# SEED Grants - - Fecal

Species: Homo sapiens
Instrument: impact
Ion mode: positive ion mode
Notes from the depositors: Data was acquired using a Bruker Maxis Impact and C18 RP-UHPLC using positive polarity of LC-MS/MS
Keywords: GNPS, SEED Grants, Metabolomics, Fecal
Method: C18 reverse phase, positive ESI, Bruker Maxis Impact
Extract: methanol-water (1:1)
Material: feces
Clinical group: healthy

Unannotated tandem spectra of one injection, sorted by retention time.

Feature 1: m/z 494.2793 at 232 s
#m/z	intensidad
89.0612	7
128.0722	3
133.0883	10
161.0608	3
177.1143	3
180.1053	7
181.0521	3
197.0160	4
211.1484	3
215.0268	4
233.0794	6
267.1624	4
277.1006	5
281.1379	3
283.0595	3
283.1555	3
285.0770	3
285.1038	3
311.0866	4
385.0585	3
474.3675	25
475.2791	3
475.3690	7
491.2705	13
491.7720	8
492.2705	6
492.3142	3
494.2802	100

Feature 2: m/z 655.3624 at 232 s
#m/z	intensidad
89.0618	2
133.0885	5
205.0521	4
277.1070	2
311.0885	7
333.0726	4
335.1897	3
337.1097	2
338.1131	4
345.1385	2
349.1693	3
351.1860	2
351.2231	3
353.1107	2
367.2132	2
385.1920	1
393.2163	1
415.1428	2
429.1619	2
437.2523	2
461.1808	2
481.2658	2
652.3538	20
652.8563	14
653.2349	2
653.3596	8
653.8572	3
655.3624	100

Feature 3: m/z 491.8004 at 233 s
#m/z	intensidad
89.0614	15
128.0748	15
133.0891	17
166.0916	7
177.1168	8
180.1063	16
181.0543	6
211.1492	6
225.0460	5
233.0839	16
265.1448	10
267.1621	6
277.1046	9
279.1588	7
281.1785	6
283.1560	5
285.0655	6
301.1104	5
303.1169	5
303.1498	18
311.0827	6
311.1197	6
333.0697	5
473.2626	8
474.3666	100
475.3708	32
489.2762	26
490.2811	10

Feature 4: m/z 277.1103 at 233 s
#m/z	intensidad
93.0724	3
98.9785	3
105.0359	3
105.0717	5
107.0530	7
137.0507	3
146.0986	3
160.1154	3
173.0550	5
189.0437	3
191.0628	12
193.0418	3
197.0185	4
207.0388	11
209.0743	21
210.0741	3
211.0816	6
216.9461	4
225.0473	16
229.0706	7
234.9569	26
251.0633	4
251.0969	4
252.9680	6
260.1498	4
269.0742	5
275.1838	6
277.1103	100

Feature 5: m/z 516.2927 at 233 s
#m/z	intensidad
89.0610	2
133.0892	4
135.1199	1
144.0810	2
166.0938	1
175.1515	1
177.1153	3
188.1074	1
193.1631	2
211.1748	1
221.1417	1
233.0815	1
251.0840	1
277.1074	2
285.1066	1
287.1510	1
305.1136	1
305.1414	1
307.1568	1
318.1751	2
377.1400	1
469.2533	1
491.2693	1
513.2841	9
513.7855	7
514.2870	4
514.7893	1
516.2928	100

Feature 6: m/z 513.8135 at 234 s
#m/z	intensidad
89.0609	65
131.0718	10
133.0888	100
135.1174	10
144.0799	45
166.0941	24
177.1150	52
181.0526	11
188.1068	17
193.1599	13
211.1725	11
218.1023	14
221.1450	14
233.0819	31
240.1165	12
262.1330	12
267.0950	10
277.1032	42
285.1057	11
303.1253	17
305.1396	34
318.1781	72
377.1439	10
491.2705	23
494.3039	14
511.2639	33
511.3066	29
512.2666	29

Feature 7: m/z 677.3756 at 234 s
#m/z	intensidad
89.0615	4
133.0889	3
181.0535	4
261.1359	2
277.1078	3
323.1536	3
335.1894	7
336.1968	2
337.1110	3
349.1831	2
351.1852	4
351.2221	12
352.2231	3
363.1850	2
365.1440	7
365.2029	5
366.1508	2
367.2138	4
377.1492	2
393.2212	2
437.2447	3
481.2751	2
525.2999	2
674.3671	25
674.8726	14
675.3728	9
675.8672	2
677.3766	100

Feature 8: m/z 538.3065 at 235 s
#m/z	intensidad
89.0609	3
133.0889	4
144.0799	2
166.0945	1
177.1158	2
180.1050	2
181.0530	1
188.1087	1
221.1439	1
233.0830	1
251.0894	1
277.1080	1
283.1496	1
287.1491	1
293.1875	1
323.1587	1
337.1108	1
377.1474	1
477.2527	1
479.2433	1
535.2978	10
535.7992	6
536.2982	4
536.7980	1
538.3069	100

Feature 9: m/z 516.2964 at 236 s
#m/z	intensidad
89.0613	16
107.0520	5
133.0899	24
177.1153	8
180.1058	11
181.0539	14
193.1631	12
211.1732	12
233.0832	10
237.1123	7
259.0923	7
277.1005	19
291.1630	5
302.1431	7
303.1301	7
305.1423	100
306.1456	16
307.1562	12
308.2292	6
318.1759	55
319.1367	6
319.1805	12
329.1297	7
513.2497	6
513.2922	10
514.2496	22
514.3342	9
516.2946	24

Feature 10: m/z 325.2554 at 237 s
#m/z	intensidad
151.1265	1
152.1339	1
165.1423	1
179.0062	1
197.0152	1
203.0639	1
209.1179	1
215.0278	1
223.0677	1
235.2229	1
241.0795	3
259.0905	8
260.0959	1
263.2169	6
264.2194	1
267.0545	1
277.1009	9
279.2482	1
281.2282	2
288.2004	2
295.1129	1
306.2110	2
307.2441	23
308.2468	3
323.0797	1
323.1539	5
323.1888	5
325.2548	100

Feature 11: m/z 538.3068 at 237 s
#m/z	intensidad
89.0620	6
102.0697	2
133.0888	8
144.0797	2
166.0971	2
177.1152	3
180.1054	8
181.0539	4
181.1072	2
221.1419	2
233.0819	4
237.1161	2
259.0928	3
277.1029	5
277.1460	2
283.0879	2
283.1562	2
295.1594	2
301.1051	2
309.1685	2
323.1525	3
335.1908	2
337.1116	5
535.2994	12
535.7983	5
536.2439	3
536.2995	8
538.3063	100

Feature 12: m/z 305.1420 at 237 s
#m/z	intensidad
105.0382	4
133.1045	2
162.0968	2
174.1155	2
179.0039	3
180.1059	6
185.0537	3
197.0175	7
201.0513	2
203.0640	5
205.0782	2
215.0279	11
217.0994	3
241.0803	4
259.0901	12
261.1087	2
261.1516	2
263.0811	3
277.1002	9
286.1941	4
287.1807	3
288.1974	5
289.1625	3
290.2176	5
303.1343	2
303.1610	3
303.2129	7
305.1412	100

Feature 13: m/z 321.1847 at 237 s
#m/z	intensidad
105.0345	16
108.0831	19
121.1033	12
135.0824	12
136.0776	20
149.0625	12
150.0949	28
168.1073	19
203.0641	25
211.1507	17
215.0653	15
223.0693	14
241.0809	60
249.0403	13
259.0911	100
263.2171	26
267.0602	13
271.0897	12
273.1061	12
277.1026	95
288.1994	19
299.0867	23
303.2186	12
305.0674	14
306.2115	55
307.2447	66
317.0964	14
319.1591	67

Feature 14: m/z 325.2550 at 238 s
#m/z	intensidad
152.1342	2
164.1091	2
165.1181	3
185.0514	2
197.0193	3
203.0639	5
209.1215	3
215.0289	3
223.0680	3
241.0783	11
259.0905	30
260.0932	2
261.1067	3
263.2167	8
264.2210	2
277.1017	28
281.2286	2
288.2029	3
295.1153	2
305.0700	3
306.2132	11
307.2437	21
308.2492	5
323.0804	3
323.1541	2
323.1885	13
323.2449	3
325.2548	100

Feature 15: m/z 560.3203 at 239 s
#m/z	intensidad
89.0614	4
133.0880	5
144.0806	2
166.0944	2
177.1162	3
180.1063	1
181.0511	1
221.1410	1
233.0829	1
277.1003	2
277.1490	1
279.1629	1
305.1447	1
316.1234	1
335.1888	1
337.1118	4
338.1135	1
347.1880	1
349.1705	1
349.2041	1
351.1818	1
351.2210	1
357.1621	1
535.2975	1
557.3117	11
557.8132	4
558.3127	4
560.3204	100

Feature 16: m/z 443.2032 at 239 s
#m/z	intensidad
151.0434	4
167.0743	4
177.0606	4
203.0652	4
223.0717	5
225.1143	3
229.0821	3
233.0836	60
234.0870	9
237.1144	15
241.0815	31
242.0811	5
243.0912	3
259.0907	94
260.0938	10
261.1045	6
277.1017	100
278.1056	15
295.1118	11
385.1991	3
425.3086	3
428.3240	9
440.2390	3
440.2801	6
441.2109	6
441.2559	19
441.3019	6
443.2042	13

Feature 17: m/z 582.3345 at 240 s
#m/z	intensidad
89.0614	3
133.0888	5
144.0808	3
166.0939	2
177.1162	3
180.1039	1
188.1064	1
221.1392	1
267.1638	1
283.1806	1
335.1879	1
337.1123	2
383.1854	1
579.3270	9
579.8282	5
580.2458	1
580.3243	3
580.8275	1
582.3340	100

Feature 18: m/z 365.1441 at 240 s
#m/z	intensidad
95.0870	9
105.0362	20
109.0670	12
151.0430	11
165.0937	10
172.0821	9
184.0934	9
193.0976	10
195.1035	10
205.0850	9
229.0801	11
243.0994	15
247.0912	9
261.1070	21
263.1138	9
276.2079	9
305.1406	11
307.0860	9
329.2253	12
331.2440	16
347.2379	16
348.2295	10
349.2094	60
349.2553	60
350.2548	18
363.1861	100
363.2253	51
365.1457	84

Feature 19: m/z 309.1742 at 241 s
#m/z	intensidad
81.0723	6
95.0888	7
105.0348	4
105.0727	5
107.0886	7
109.1026	4
131.0046	5
133.1028	4
135.0822	5
138.1311	23
149.0649	4
215.0263	6
243.0945	12
247.0927	5
249.1508	6
261.1072	22
263.0876	14
264.1990	4
264.2361	7
265.1841	6
274.2253	4
290.2179	6
291.2147	7
292.2332	90
293.2350	22
307.1566	12
307.2169	12
309.1737	100

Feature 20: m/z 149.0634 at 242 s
#m/z	intensidad
77.0413	30
91.0550	8
95.0521	41
105.0015	5
105.0375	100
106.0410	6
133.0209	5
139.0307	7
149.0634	19

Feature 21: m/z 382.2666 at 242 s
#m/z	intensidad
122.0627	1
123.0439	1
136.0768	1
137.0954	1
167.0715	1
179.1349	4
190.1270	1
192.1430	1
220.0996	1
262.2223	5
263.2282	1
290.2176	61
291.2218	11
292.2240	1
308.2292	13
309.2329	3
321.1721	1
363.2213	1
364.2581	2
365.2010	1
365.2541	1
379.2191	1
380.2190	3
380.2635	1
382.2670	100

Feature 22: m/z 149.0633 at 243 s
#m/z	intensidad
77.0398	28
95.0519	33
97.0085	7
105.0374	100
106.0406	8
149.0626	18

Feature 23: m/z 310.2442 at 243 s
#m/z	intensidad
68.0522	3
82.0678	2
95.0877	3
105.0702	2
107.0507	2
107.0881	2
109.1034	5
133.1051	2
134.0999	2
138.1311	25
139.1364	3
140.1466	2
150.1323	3
164.1470	2
166.1266	2
179.1117	2
263.0874	5
264.2021	3
264.2399	8
274.2197	4
282.2101	2
282.2469	4
290.2175	2
291.2151	3
292.2338	100
293.2371	19
294.2408	2
310.2452	81

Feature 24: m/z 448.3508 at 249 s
#m/z	intensidad
89.0628	2
100.0770	2
107.0529	1
107.0868	1
128.0737	19
139.1229	1
140.1110	2
156.1040	2
161.1369	3
177.1192	1
233.0844	3
245.1469	2
249.1152	4
251.1305	2
255.2177	3
273.2281	5
283.0911	1
309.1343	2
335.1537	2
430.3403	100
431.2582	2
431.3443	36
432.3459	5
433.2671	5
445.2362	2
445.2759	2
446.2619	2
446.3154	2

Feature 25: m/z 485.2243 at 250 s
#m/z	intensidad
107.0514	8
107.0879	2
137.0637	2
149.0642	2
159.0003	4
168.1057	2
177.0113	4
195.0701	2
217.0818	2
233.0809	3
247.0886	2
251.0992	3
260.1039	3
263.0844	2
265.0988	2
267.1284	3
275.1359	2
279.1674	2
301.0997	3
329.1349	2
367.1795	2
467.2577	2
481.9383	2
482.2313	2
482.2787	4
482.3410	2
483.2705	11
485.2245	100

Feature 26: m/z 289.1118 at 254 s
#m/z	intensidad
81.0724	4
107.0738	4
109.1024	5
120.0838	16
133.0913	5
146.0991	5
163.1375	11
175.0927	5
176.0998	4
176.1478	6
184.0978	7
185.0905	5
187.0733	6
190.1616	4
203.1010	9
205.0374	5
219.0956	4
221.1086	10
223.0903	5
229.0819	16
246.2278	27
247.0918	24
259.0952	4
265.1008	9
272.2063	10
273.2067	5
274.2237	100
275.2261	4

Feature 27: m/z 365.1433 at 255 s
#m/z	intensidad
95.0848	17
109.1036	16
119.0881	21
121.0673	15
145.1066	14
149.0135	14
149.0634	20
149.0986	16
165.0949	14
179.0667	14
181.0509	18
195.1043	15
215.0684	14
229.0848	16
249.1531	21
259.0973	19
267.1625	22
303.2125	14
307.1532	15
307.1966	28
347.1895	20
347.2246	18
349.1746	18
349.2038	36
349.2531	27
363.1853	82
363.2248	88
365.1457	100

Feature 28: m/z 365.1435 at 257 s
#m/z	intensidad
93.0726	17
109.1031	12
123.0470	10
125.1007	12
149.0994	14
181.0546	18
215.0272	11
235.1470	10
249.1515	16
263.0823	10
267.1601	14
275.2123	11
285.1094	14
287.1147	10
303.1741	13
305.1797	11
307.1957	18
311.0856	10
319.1960	11
343.0950	18
347.1905	14
347.2354	11
349.2059	35
349.2551	27
363.1893	66
363.2179	85
363.2737	23
365.1447	100

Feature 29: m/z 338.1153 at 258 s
#m/z	intensidad
105.0715	2
122.1018	2
135.1082	2
149.1012	2
151.0789	2
151.1273	3
184.0944	2
193.1031	2
197.0179	3
204.0524	3
215.0260	4
241.0849	2
258.9707	3
267.0573	4
271.0910	2
277.2363	4
290.2155	4
291.2225	3
303.2505	6
312.9368	2
319.2442	3
320.2305	4
321.2605	16
322.2639	4
335.1902	44
336.1927	100
336.2495	4
338.1140	6

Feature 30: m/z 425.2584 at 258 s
#m/z	intensidad
107.0486	12
107.0860	8
123.0430	16
125.0976	11
163.0773	11
167.0735	8
180.1032	9
197.0849	10
209.0831	44
210.0867	8
217.1476	10
231.1296	10
233.0840	7
245.1447	11
251.1817	8
253.1083	13
257.1721	9
265.1021	8
267.0897	8
267.1259	17
351.2198	32
405.2690	9
406.2720	9
407.2978	7
422.2325	17
422.2655	14
423.2440	98
425.2562	100

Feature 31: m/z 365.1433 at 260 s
#m/z	intensidad
95.0865	4
123.0455	5
126.0932	6
138.0918	6
160.1154	4
178.1270	9
180.1053	100
181.1087	8
195.1052	6
206.1242	4
209.1156	4
220.1374	7
238.1502	8
247.0896	3
249.1516	4
256.0911	3
265.1502	4
308.2264	4
325.0832	4
343.0889	5
347.1913	4
347.2400	5
349.2034	7
349.2575	5
363.1863	34
363.2220	36
363.2723	4
365.1414	26

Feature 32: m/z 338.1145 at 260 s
#m/z	intensidad
93.0699	2
105.0356	2
107.0880	2
119.0870	3
133.1033	3
137.0687	3
149.1002	3
165.1416	3
167.0737	5
180.1067	3
203.0615	3
245.0733	2
255.0994	2
271.0837	2
273.1054	11
274.1151	3
275.1296	2
285.0650	2
289.1056	3
290.2155	5
291.1162	6
319.2409	3
320.2291	4
321.2583	4
335.1881	36
336.1932	100
336.2574	6
338.1144	10

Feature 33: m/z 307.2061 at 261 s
#m/z	intensidad
83.0880	8
105.0701	2
108.0835	2
109.0910	3
110.0986	3
119.0878	2
121.1011	2
122.0987	82
123.1028	7
126.0944	9
136.1148	5
137.0999	2
147.0836	2
149.0991	2
164.1104	15
165.1000	2
180.1026	2
182.1216	100
183.1248	8
220.1367	2
221.1708	2
247.1865	16
248.1888	2
273.1061	2
289.2313	5
291.2473	2
305.1472	2
305.1855	4

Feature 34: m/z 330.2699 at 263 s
#m/z	intensidad
83.0863	2
97.1046	4
105.0360	3
107.0862	2
109.1041	11
123.0812	2
125.0984	3
126.1314	6
127.0779	2
127.1144	3
142.1617	7
144.1416	100
145.1454	9
149.0621	12
158.1579	3
166.1260	4
184.1380	7
197.0161	2
202.1468	2
209.1214	2
215.0268	2
259.0904	2
263.0845	2
277.1024	2
287.1219	2
294.2485	3
295.2353	2
312.2597	3

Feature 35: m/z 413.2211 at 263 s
#m/z	intensidad
95.0538	4
107.0878	6
121.0679	3
124.1142	3
131.0886	9
149.0979	10
151.1168	3
181.0531	4
223.0976	3
231.0990	3
245.0712	4
261.1027	4
263.0840	3
267.1261	6
273.1041	5
291.1242	7
299.1643	3
301.1028	3
351.1494	9
367.1877	4
369.2123	3
393.2758	4
393.3116	3
410.2691	9
411.1715	11
411.2075	26
411.2905	10
413.2220	100

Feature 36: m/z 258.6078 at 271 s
#m/z	intensidad
77.0402	4
95.0513	6
105.0354	84
106.0398	7
112.9929	5
115.0083	3
117.0031	3
131.0040	3
133.0196	5
149.0151	2
151.0303	4
160.9944	21
163.0786	19
164.0810	3
165.0259	2
179.0050	49
180.0090	4
191.0629	4
193.0204	4
197.0158	75
198.0194	6
209.0743	4
211.0320	8
215.0269	100
216.0302	8
219.0194	2
229.0440	4
233.0375	6

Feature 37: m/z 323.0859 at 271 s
#m/z	intensidad
105.0363	4
112.9932	2
131.0048	2
136.1125	2
149.0142	2
160.9948	20
165.0251	2
175.0100	2
179.0054	44
180.0085	4
193.0202	5
196.1382	2
197.0158	74
198.0186	5
211.0312	7
215.0266	100
216.0296	7
229.0422	7
233.0375	4
237.0471	2
255.0575	2
261.1145	4
277.0793	2
295.0908	7
304.2342	2
313.1010	9
321.1734	2
323.0879	3

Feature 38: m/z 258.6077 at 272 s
#m/z	intensidad
77.0399	4
95.0505	5
105.0355	73
106.0389	6
112.9931	4
115.0086	3
117.0042	3
131.0041	3
133.0193	5
149.0150	3
151.0307	4
160.9941	22
163.0786	17
165.0250	2
175.0106	2
179.0049	45
180.0081	3
191.0631	4
193.0213	5
197.0159	75
198.0192	6
209.0742	3
211.0320	6
215.0268	100
216.0298	9
219.0200	2
229.0422	5
233.0361	5

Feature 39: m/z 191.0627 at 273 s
#m/z	intensidad
56.9651	8
70.9793	6
77.0408	19
91.0566	7
95.0503	22
96.9977	11
98.9863	6
105.0365	100
106.0382	14
112.9948	21
115.0089	29
117.0005	10
131.0040	30
132.0838	6
133.0197	34
135.0100	8
135.0447	6
141.0277	6
149.0152	24
151.0306	20
153.0241	6
160.9938	8
173.0491	8
179.0051	16
189.0452	9
191.0636	17

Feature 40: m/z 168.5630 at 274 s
#m/z	intensidad
56.9661	6
77.0399	37
84.9614	17
95.0498	32
97.0085	5
105.0392	100
106.0413	13
112.9923	39
115.0102	20
117.0013	7
131.0030	22
133.0200	17
149.0145	18
151.0325	11
160.9937	7
167.0261	6

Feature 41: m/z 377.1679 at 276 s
#m/z	intensidad
105.0354	28
145.0728	8
149.0619	3
157.0552	3
160.9939	14
163.0790	3
166.0595	3
173.0511	5
179.0051	31
191.0629	12
197.0155	49
197.0871	27
198.0187	5
206.0921	12
209.0715	12
215.0267	72
216.0291	6
233.0367	4
237.0466	3
255.0585	5
258.1062	100
259.1088	4
277.0789	13
295.0904	55
296.0938	9
313.1009	28
314.1048	4
319.0540	3

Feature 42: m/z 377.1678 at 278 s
#m/z	intensidad
105.0354	30
145.0732	11
149.0616	6
160.9942	14
163.0779	5
173.0516	4
179.0049	33
191.0629	15
197.0156	50
197.0871	26
198.0192	4
206.0912	12
207.0568	4
209.0731	11
215.0263	78
216.0292	7
233.0372	4
255.0582	6
258.1065	100
259.1093	5
277.0805	12
295.0902	59
296.0928	9
313.1008	30
314.1025	4
319.0537	4
375.1833	4
375.2211	4

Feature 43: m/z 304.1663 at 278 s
#m/z	intensidad
105.0354	32
160.9947	19
173.0524	7
179.0055	44
189.0473	6
191.0626	18
195.0736	6
197.0156	70
207.0605	7
209.0730	14
211.0683	6
213.0840	17
215.0266	100
216.0301	7
217.0789	9
229.0795	16
231.0946	29
243.0954	9
247.0894	24
251.0996	17
253.1157	9
257.1090	6
269.1106	65
270.1129	7
271.1252	15
287.1207	75
288.1245	9
295.0911	14

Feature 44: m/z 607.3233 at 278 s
#m/z	intensidad
180.1054	5
229.0783	1
247.0898	2
251.1011	2
259.1255	2
261.1154	2
269.1107	7
277.2206	1
287.1210	9
288.1251	1
333.1799	2
351.1900	10
352.1938	2
365.1419	1
366.1461	2
367.2147	2
369.2009	38
370.2047	8
371.2083	1
387.2116	100
388.2148	22
389.2152	3
605.3477	1
607.3234	6

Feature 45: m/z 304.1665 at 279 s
#m/z	intensidad
83.0878	6
105.0349	31
160.9944	19
173.0509	8
179.0045	43
191.0619	14
197.0159	74
207.0573	9
209.0747	14
213.0828	19
215.0265	100
216.0300	9
217.0785	10
229.0787	11
231.0941	29
233.0361	7
243.0946	10
247.0879	19
251.1007	16
253.1145	9
257.1110	7
259.1255	6
269.1092	56
270.1138	9
271.1243	13
287.1213	79
288.1244	11
295.0890	16

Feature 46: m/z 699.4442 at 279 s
#m/z	intensidad
247.0890	1
269.1104	2
287.1204	3
351.1900	4
353.2352	4
367.2133	4
369.2007	46
370.2034	10
371.2051	2
387.2109	100
388.2146	20
389.2144	3
391.2046	1
699.4436	15

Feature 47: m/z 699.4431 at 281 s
#m/z	intensidad
229.0792	1
247.0879	3
269.1104	2
287.1215	4
333.1779	1
351.1892	5
352.1924	1
353.2348	7
354.2367	2
367.1869	4
367.2137	4
368.2155	1
369.0999	2
369.2002	78
370.2034	16
371.2041	3
385.1957	2
387.2108	100
388.2144	21
389.2155	4
391.2031	1
697.4246	2
699.4442	16

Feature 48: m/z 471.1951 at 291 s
#m/z	intensidad
125.0967	2
189.1154	3
209.0502	3
227.0617	22
227.1302	6
228.0624	3
233.0811	11
241.0776	3
245.0729	76
245.1409	5
246.0762	7
259.0880	6
261.1128	36
262.1176	5
263.0836	79
264.0858	10
281.0946	5
283.0887	14
301.0996	68
302.1033	10
319.1096	33
320.1136	5
415.1661	4
453.1795	3
468.2690	3
469.2476	4
469.2859	4
471.1945	100

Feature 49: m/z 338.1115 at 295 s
#m/z	intensidad
81.0704	22
108.0804	24
133.0694	20
133.1035	34
135.1053	26
137.0635	24
150.1283	100
165.0807	20
179.0026	23
182.0851	34
197.0154	34
215.0240	75
233.0803	23
245.0702	24
247.0879	44
258.9667	24
318.1746	23
318.2084	32
318.2480	66
319.1697	21
319.2491	47
321.2586	21
322.2411	25
335.1883	25
336.1888	78
336.2304	42
336.2576	75
338.1123	72

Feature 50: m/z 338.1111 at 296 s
#m/z	intensidad
93.0722	22
95.0869	32
105.0349	32
125.0971	33
133.1020	32
150.1304	100
157.0916	19
163.0757	23
175.0281	18
197.0153	44
209.0772	18
211.0667	25
215.0301	21
217.0819	20
229.0777	25
245.0724	26
247.0876	29
285.1071	37
289.1320	21
290.2551	18
294.9141	18
318.2452	75
319.2370	26
335.1862	23
336.1904	50
336.2212	40
336.2557	66
338.1116	63

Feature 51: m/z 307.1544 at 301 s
#m/z	intensidad
95.0851	8
105.0320	6
105.0717	5
116.0165	4
119.0872	9
121.1017	6
123.1186	4
131.0874	5
133.1027	6
137.0962	6
149.0976	100
150.1002	14
161.0967	6
165.0934	9
166.9585	16
180.1016	6
193.1264	7
199.0673	5
215.0244	8
217.0757	6
229.0768	6
235.0928	9
245.0706	5
247.0873	7
247.1340	8
291.2393	7
305.1751	12
307.1552	29
